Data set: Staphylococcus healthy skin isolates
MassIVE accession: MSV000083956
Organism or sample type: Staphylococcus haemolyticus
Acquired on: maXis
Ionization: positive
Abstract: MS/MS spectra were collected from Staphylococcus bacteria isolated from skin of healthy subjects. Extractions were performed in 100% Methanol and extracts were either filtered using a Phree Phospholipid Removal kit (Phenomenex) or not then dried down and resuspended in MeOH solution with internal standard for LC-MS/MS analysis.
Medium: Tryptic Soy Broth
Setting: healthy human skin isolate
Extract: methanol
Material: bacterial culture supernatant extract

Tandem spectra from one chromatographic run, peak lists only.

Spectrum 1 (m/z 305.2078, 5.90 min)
1. (305.2064 100)
2. (91.0552 10)
3. (187.1070 10)
4. (212.1960 9)
5. (278.2076 9)
6. (243.1300 8)
7. (263.9347 7)
8. (249.1115 7)
9. (273.1284 5)
10. (263.1291 5)

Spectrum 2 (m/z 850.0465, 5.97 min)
1. (808.0048 100)
2. (850.0483 43)
3. (809.0123 16)
4. (697.1749 12)
5. (564.9554 10)
6. (575.0806 10)
7. (241.9568 10)
8. (523.9052 10)
9. (445.0293 9)
10. (813.0920 9)

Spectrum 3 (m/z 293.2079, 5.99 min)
1. (293.2057 100)
2. (235.0963 23)
3. (235.1609 21)
4. (221.0937 18)
5. (84.0603 16)
6. (291.1850 16)
7. (275.2481 14)
8. (229.1391 13)
9. (277.1603 13)
10. (201.0083 12)

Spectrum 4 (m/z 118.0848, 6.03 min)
1. (118.0859 100)

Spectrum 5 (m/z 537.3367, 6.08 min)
1. (537.3292 100)
2. (241.1665 10)
3. (298.0627 10)
4. (375.9716 8)
5. (259.0019 8)
6. (303.1308 8)
7. (225.1142 8)
8. (267.1010 7)
9. (344.7431 7)
10. (365.1303 7)

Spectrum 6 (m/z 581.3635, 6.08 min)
1. (581.3607 100)
2. (213.0906 17)
3. (377.1956 14)
4. (331.1442 13)
5. (196.1156 12)
6. (268.9944 12)
7. (333.0526 11)
8. (351.0591 10)
9. (392.0251 10)
10. (363.8597 8)

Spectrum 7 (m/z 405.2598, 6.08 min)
1. (405.2640 100)
2. (211.1444 13)
3. (234.1187 11)
4. (195.0533 11)
5. (359.2133 9)
6. (365.9246 9)
7. (197.1214 8)
8. (216.9091 6)
9. (267.1012 6)
10. (364.0235 2)

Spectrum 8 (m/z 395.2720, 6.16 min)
1. (119.0850 100)
2. (393.2657 66)
3. (185.1603 60)
4. (267.1035 55)
5. (393.2904 46)
6. (227.0988 40)
7. (194.1166 39)
8. (233.1250 39)
9. (393.4747 30)
10. (372.1982 24)

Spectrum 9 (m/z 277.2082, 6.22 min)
1. (235.9793 100)
2. (233.1370 84)
3. (97.9706 73)
4. (165.0511 63)
5. (248.0762 63)
6. (219.0982 59)
7. (221.0258 50)

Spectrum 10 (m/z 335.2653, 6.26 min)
1. (315.1848 100)
2. (289.2648 93)
3. (317.1356 83)
4. (333.2342 76)
5. (295.1705 72)
6. (267.1081 57)
7. (318.2582 56)

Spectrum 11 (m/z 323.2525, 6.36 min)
1. (109.0425 100)
2. (300.0802 91)
3. (233.1038 74)
4. (321.2148 70)
5. (283.0973 68)
6. (265.1333 65)
7. (154.9529 64)
8. (221.1145 47)
9. (287.0191 35)
10. (235.2352 32)

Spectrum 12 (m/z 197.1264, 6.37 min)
1. (197.1227 100)
2. (169.1309 21)
3. (179.0896 6)
4. (112.0684 6)
5. (170.1302 5)

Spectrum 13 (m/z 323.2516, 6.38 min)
1. (323.2551 100)
2. (266.2490 13)
3. (284.2693 13)
4. (299.1205 12)
5. (321.2013 10)
6. (221.1922 10)
7. (200.0770 9)

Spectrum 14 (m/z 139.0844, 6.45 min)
1. (121.0737 100)
2. (121.0392 61)
3. (92.0551 12)

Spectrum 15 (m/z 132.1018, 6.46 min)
1. (132.1024 100)
2. (90.8927 9)

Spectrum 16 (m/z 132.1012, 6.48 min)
1. (132.0991 100)
2. (86.0955 31)
3. (86.0769 15)
4. (87.0971 11)

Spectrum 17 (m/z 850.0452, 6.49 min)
1. (808.0011 100)
2. (850.0436 35)
3. (543.9680 19)
4. (809.9943 18)
5. (431.9469 15)
6. (319.1660 15)
7. (237.1017 14)
8. (808.9843 14)
9. (675.9705 14)
10. (337.9395 12)

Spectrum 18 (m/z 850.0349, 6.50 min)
1. (807.9981 100)
2. (850.0344 23)
3. (693.9824 12)
4. (439.9912 12)
5. (675.9828 10)
6. (454.9599 10)
7. (563.9671 10)
8. (232.9368 9)
9. (807.8546 9)
10. (808.9593 9)

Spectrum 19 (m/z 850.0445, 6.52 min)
1. (808.0002 100)
2. (850.0542 38)
3. (808.9848 25)
4. (676.0154 24)
5. (523.9268 20)
6. (655.9755 18)
7. (299.9383 17)
8. (675.9893 16)
9. (498.0912 15)
10. (227.8903 14)

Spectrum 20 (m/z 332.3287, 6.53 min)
1. (332.3263 100)
2. (240.2771 30)
3. (241.2666 28)
4. (91.0502 21)
5. (127.1060 13)
6. (243.1318 13)
7. (326.1257 11)
8. (327.0785 11)

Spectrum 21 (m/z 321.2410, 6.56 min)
1. (319.2620 100)
2. (245.1143 69)
3. (173.1249 50)
4. (317.0873 46)

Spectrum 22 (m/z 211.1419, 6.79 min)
1. (211.1407 100)
2. (183.1506 14)
3. (129.0658 10)
4. (111.0575 9)
5. (192.0717 8)

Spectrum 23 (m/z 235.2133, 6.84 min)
1. (235.2138 100)
2. (189.9583 12)
3. (123.0935 11)
4. (136.0760 5)

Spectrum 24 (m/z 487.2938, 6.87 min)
1. (487.2880 100)
2. (431.2291 100)
3. (375.1697 93)
4. (263.0449 67)
5. (319.1064 43)
6. (432.2406 29)
7. (320.1061 23)
8. (376.1590 13)
9. (485.2237 10)
10. (343.1791 10)

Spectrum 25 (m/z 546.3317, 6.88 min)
1. (375.1702 100)
2. (487.2919 82)
3. (263.0470 58)
4. (319.1108 47)
5. (431.2315 41)
6. (376.1724 36)
7. (488.3083 35)
8. (263.0153 21)
9. (375.1276 20)
10. (431.1870 19)

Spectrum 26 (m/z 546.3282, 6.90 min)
1. (487.2953 100)
2. (375.1680 76)
3. (319.1079 40)
4. (263.0435 40)
5. (488.2995 36)
6. (376.1751 30)
7. (431.2335 16)
8. (432.2422 14)
9. (489.3004 11)
10. (509.2892 10)

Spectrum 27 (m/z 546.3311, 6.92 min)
1. (375.1693 100)
2. (487.2953 77)
3. (263.0390 40)
4. (488.2972 38)
5. (319.1089 29)
6. (376.1750 20)
7. (431.2304 15)
8. (432.2398 9)
9. (431.2060 9)
10. (505.3213 9)

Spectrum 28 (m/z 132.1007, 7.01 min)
1. (132.0967 100)
2. (86.0951 23)
3. (86.0750 7)
4. (121.9609 7)

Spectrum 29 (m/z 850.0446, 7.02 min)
1. (808.0021 100)
2. (850.0527 15)
3. (809.0012 12)
4. (543.9658 9)
5. (809.9642 8)
6. (246.9177 7)
7. (127.0375 6)
8. (693.9473 6)
9. (808.8677 5)
10. (227.9274 5)

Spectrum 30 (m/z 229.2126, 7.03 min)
1. (229.2122 100)
2. (186.9772 12)
3. (212.1188 11)
4. (83.0831 10)
5. (135.0646 10)
6. (182.0975 10)
7. (95.0681 9)
8. (181.0807 8)
9. (103.0626 7)
10. (181.1009 7)

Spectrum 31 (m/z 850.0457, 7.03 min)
1. (808.0143 100)
2. (850.0377 81)
3. (675.9804 59)
4. (808.9893 44)
5. (563.9498 40)
6. (83.0614 34)
7. (807.9455 33)
8. (197.1132 23)
9. (655.9732 22)
10. (632.2287 21)

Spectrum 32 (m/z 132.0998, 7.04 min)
1. (132.1003 100)
2. (121.9617 29)
3. (86.0972 23)
4. (112.0265 16)
5. (116.1545 13)
6. (86.9367 7)

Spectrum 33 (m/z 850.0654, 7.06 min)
1. (808.0054 100)
2. (850.0717 55)
3. (808.9886 25)
4. (675.9649 25)
5. (523.9431 17)
6. (236.9357 12)
7. (203.1203 11)
8. (236.9624 11)
9. (404.8022 11)
10. (809.0377 10)

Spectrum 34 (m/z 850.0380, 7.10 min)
1. (808.0062 100)
2. (319.9340 18)
3. (850.0359 17)
4. (809.0297 15)
5. (807.8880 12)
6. (642.1401 10)
7. (675.8906 10)
8. (675.9703 9)
9. (523.9297 9)
10. (810.9977 8)

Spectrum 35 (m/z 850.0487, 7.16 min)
1. (808.0007 100)
2. (850.0474 56)
3. (809.0150 45)
4. (675.9984 35)
5. (563.9604 22)
6. (264.8135 21)
7. (359.9445 21)
8. (458.9395 16)
9. (451.2941 16)
10. (318.9210 15)

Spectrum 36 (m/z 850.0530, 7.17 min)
1. (807.9985 100)
2. (850.0411 42)
3. (808.9919 17)
4. (676.0052 14)
5. (471.9519 14)
6. (563.9655 13)
7. (359.9258 11)
8. (695.0115 11)
9. (675.8558 10)
10. (227.0066 10)

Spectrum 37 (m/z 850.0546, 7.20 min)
1. (808.0022 100)
2. (850.0439 47)
3. (519.2563 20)
4. (522.3975 19)
5. (228.9264 15)
6. (245.9299 14)
7. (809.0221 14)
8. (511.0276 13)
9. (378.2358 12)
10. (808.8390 11)

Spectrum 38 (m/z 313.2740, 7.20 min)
1. (123.1143 100)
2. (237.2245 91)
3. (139.1315 87)
4. (311.2724 82)
5. (257.2460 76)
6. (95.0861 60)
7. (109.1228 35)

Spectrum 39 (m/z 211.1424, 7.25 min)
1. (211.1406 100)
2. (183.1438 12)
3. (169.0915 3)

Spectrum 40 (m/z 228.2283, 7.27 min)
1. (228.2272 100)
2. (181.0991 27)
3. (211.1035 14)
4. (213.0724 13)
5. (142.9815 11)
6. (182.1406 11)
7. (211.0814 10)

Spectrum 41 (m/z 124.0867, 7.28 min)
1. (124.0883 100)
2. (115.9619 5)

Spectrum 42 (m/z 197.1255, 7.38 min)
1. (197.1254 100)
2. (169.1342 13)
3. (177.5296 8)
4. (169.2416 4)

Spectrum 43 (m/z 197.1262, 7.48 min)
1. (197.1247 100)
2. (154.0713 7)
3. (98.0455 5)
4. (169.1248 5)
5. (153.1229 5)
6. (174.9751 4)
7. (191.9855 3)

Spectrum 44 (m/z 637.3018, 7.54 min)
1. (637.2975 100)
2. (581.2435 49)
3. (337.0267 25)
4. (393.0842 19)
5. (525.1652 12)
6. (582.2349 11)
7. (525.2005 11)
8. (526.1829 10)
9. (338.0230 9)
10. (295.1149 6)

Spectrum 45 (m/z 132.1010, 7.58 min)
1. (132.1016 100)
2. (86.0952 85)

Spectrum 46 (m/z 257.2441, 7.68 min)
1. (257.2427 100)
2. (89.0605 8)
3. (121.1021 7)
4. (182.1576 6)
5. (137.1333 6)

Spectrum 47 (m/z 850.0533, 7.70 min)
1. (808.0142 100)
2. (850.0461 54)
3. (563.9647 36)
4. (319.9263 30)
5. (228.9075 23)
6. (117.0915 21)
7. (299.9268 20)
8. (635.9609 19)
9. (675.9692 18)
10. (676.9550 18)

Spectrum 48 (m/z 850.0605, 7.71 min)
1. (807.9966 100)
2. (809.0064 19)
3. (850.0591 17)
4. (246.9255 17)
5. (437.1367 16)
6. (245.9326 15)
7. (350.0035 14)
8. (347.2137 13)
9. (543.9576 12)
10. (811.0150 12)

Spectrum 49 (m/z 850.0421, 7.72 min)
1. (808.0046 100)
2. (850.0519 27)
3. (808.9870 17)
4. (655.9642 16)
5. (297.9197 14)
6. (367.1651 14)
7. (675.9747 14)
8. (495.0226 13)
9. (767.9750 13)
10. (242.8822 12)

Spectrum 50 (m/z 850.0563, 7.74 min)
1. (808.0016 100)
2. (808.9913 48)
3. (807.8844 37)
4. (543.9590 27)
5. (411.9485 26)
6. (489.2609 25)
7. (359.9482 24)
8. (320.9030 23)
9. (807.8464 22)
10. (299.9318 22)

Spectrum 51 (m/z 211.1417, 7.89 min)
1. (211.1401 100)
2. (183.1463 16)
3. (105.0311 9)
4. (194.1165 8)
5. (178.9828 5)

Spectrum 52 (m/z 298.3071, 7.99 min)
1. (298.3056 100)
2. (88.0757 8)
3. (257.2467 8)
4. (265.2386 4)
5. (215.8613 4)
6. (162.9079 4)
7. (179.1028 4)

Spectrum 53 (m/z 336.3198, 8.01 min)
1. (336.3202 100)
2. (319.2982 71)
3. (208.1999 36)
4. (301.2863 29)
5. (320.3042 27)
6. (80.9506 20)
7. (123.1152 20)
8. (156.1344 19)
9. (195.1697 17)
10. (230.9434 16)

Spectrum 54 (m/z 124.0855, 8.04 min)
1. (124.0871 100)
2. (124.0560 12)
3. (123.0936 9)
4. (123.9599 6)

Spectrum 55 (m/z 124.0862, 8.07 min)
1. (124.0857 100)
2. (124.0493 13)
3. (123.0904 11)
4. (123.9659 10)

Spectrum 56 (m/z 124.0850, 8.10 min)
1. (124.0859 100)
2. (123.0499 14)
3. (123.0769 9)
4. (124.0242 8)

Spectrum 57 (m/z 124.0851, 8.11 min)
1. (124.0858 100)
2. (110.4562 12)

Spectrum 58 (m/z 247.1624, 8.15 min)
1. (124.0850 100)
2. (124.0249 14)
3. (148.0841 14)
4. (206.1293 12)
5. (124.9517 6)
6. (224.9926 4)

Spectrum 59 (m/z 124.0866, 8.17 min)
1. (124.0859 100)
2. (107.0634 6)

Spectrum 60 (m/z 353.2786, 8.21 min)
1. (154.0877 100)
2. (243.1155 80)
3. (351.2270 65)
4. (179.1208 62)
5. (351.1794 58)
6. (268.0273 55)
